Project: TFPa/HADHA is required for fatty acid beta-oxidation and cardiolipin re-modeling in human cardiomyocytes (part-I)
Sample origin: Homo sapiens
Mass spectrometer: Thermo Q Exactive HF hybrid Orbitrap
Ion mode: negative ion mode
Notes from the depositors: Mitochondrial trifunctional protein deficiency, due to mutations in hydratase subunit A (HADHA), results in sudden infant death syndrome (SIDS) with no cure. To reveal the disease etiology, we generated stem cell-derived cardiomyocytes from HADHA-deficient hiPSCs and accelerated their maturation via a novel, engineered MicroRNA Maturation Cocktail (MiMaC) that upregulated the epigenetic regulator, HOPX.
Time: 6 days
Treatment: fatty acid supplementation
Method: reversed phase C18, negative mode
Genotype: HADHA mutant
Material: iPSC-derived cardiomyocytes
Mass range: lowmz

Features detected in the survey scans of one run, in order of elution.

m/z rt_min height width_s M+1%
118.0399 1.82 5.1e5 16 -
146.0349 1.82 1.5e5 6 -
106.0398 1.83 5.9e5 11 -
143.9145 1.83 4.1e5 36 -
344.1356 1.83 1.6e5 5 -
133.0396 1.84 1.3e5 32 -
101.9325 1.85 3.2e5 12 -
122.0348 1.85 2.5e5 6 -
245.1908 1.85 1.9e5 4 -
361.2363 1.85 1.6e5 4 -
368.2471 1.85 1.4e5 4 -
449.3124 1.85 1.2e5 4 -
338.2702 1.86 5.5e5 3 24
141.0000 1.86 4.3e5 5 -
222.9363 1.86 1.3e5 9 -
328.9843 1.86 1.2e5 21 -
127.0001 1.87 7.3e5 8 -
143.9903 1.87 2.3e5 20 -
463.3283 1.87 1.3e5 8 -
139.0059 1.87 1.3e5 5 -
582.3782 1.89 1.2e5 3 -
423.2755 1.90 5.8e5 4 25
413.2466 1.92 2.2e5 4 28
241.0562 1.92 1.5e5 5 -
223.0279 1.93 4.9e5 5 -
165.0400 1.93 2.7e5 5 -
240.0586 1.93 2.2e5 5 -
208.3519 1.94 1.3e5 5 -
141.0000 1.95 4.2e5 4 -
212.0933 1.95 2.7e5 19 -
212.0581 1.95 2.4e5 3 -
212.0523 1.95 1.2e5 17 -
116.9712 1.95 3.4e5 31 -
486.3804 1.96 1.8e5 3 20
413.2912 1.97 3.5e5 4 20
215.8979 1.97 1.3e5 5 -
212.9271 1.98 1.5e5 14 -
211.2268 1.98 1.4e5 8 -
267.2330 2.00 1.9e5 10 -
192.9578 2.00 1.2e5 11 -
116.9273 2.02 9.2e5 4 -
106.0398 2.02 5.6e5 9 5
299.0061 2.02 1.4e5 16 -
112.9844 2.03 2.0e5 24 -
463.3068 2.05 1.8e5 3 -
393.2951 2.05 1.3e5 6 -
134.0712 2.05 1.4e5 6 -
141.0000 2.06 4.3e5 12 -
568.3623 2.06 3.2e5 3 33
212.0966 2.06 1.3e5 11 -
212.0556 2.07 1.7e5 7 -
119.0239 2.08 2.6e5 7 -
480.3097 2.09 9.8e5 4 28
212.0161 2.11 6.5e5 6 -
678.3991 2.11 1.5e5 4 -
558.3203 2.12 1.5e5 3 43
212.0523 2.14 1.3e5 6 -
119.9458 2.15 5.5e5 33 -
106.0398 2.15 5.1e5 2 -
121.9428 2.15 2.3e5 9 -
127.0001 2.16 8.0e5 15 -
243.9531 2.17 1.4e5 3 -
118.9683 2.17 1.4e5 10 -
142.0400 2.20 2.5e5 149 -
708.4467 2.20 1.3e5 3 -
110.0348 2.20 1.2e5 4 -
212.0191 2.20 7.1e5 2 -
340.2548 2.20 5.9e5 4 -
132.0556 2.20 4.1e5 133 -
212.0589 2.20 4.1e5 17 -
344.1355 2.20 2.7e5 4 -
326.2393 2.20 2.2e5 3 -
325.2174 2.20 1.9e5 2 -
491.3595 2.20 1.7e5 5 -
419.3198 2.20 1.5e5 2 -
431.1931 2.20 1.5e5 9 -
136.8906 2.20 1.5e5 6 -
269.0881 2.20 1.4e5 7 -
146.0713 2.20 1.4e5 2 -
212.1337 2.21 6.1e5 8 -
293.1759 2.21 3.4e5 6 -
463.3283 2.21 3.2e5 5 -
377.2287 2.21 2.1e5 4 -
144.0193 2.21 2.0e5 4 -
449.3125 2.21 2.0e5 6 -
395.1945 2.21 1.4e5 4 -
506.3776 2.21 1.2e5 2 -
304.2572 2.22 7.3e5 3 -
587.5082 2.22 7.0e5 4 41
115.9195 2.22 6.7e5 19 -
408.2479 2.22 5.9e5 4 -
132.0192 2.22 5.6e5 67 -
315.2539 2.22 5.1e5 3 -
130.0399 2.22 4.9e5 138 -
374.2813 2.22 3.8e5 4 -
256.3569 2.22 2.6e5 3 -
254.1164 2.22 2.1e5 4 -
253.0581 2.22 1.9e5 2 -
355.1584 2.22 1.3e5 3 -
354.2758 2.22 1.3e5 4 -
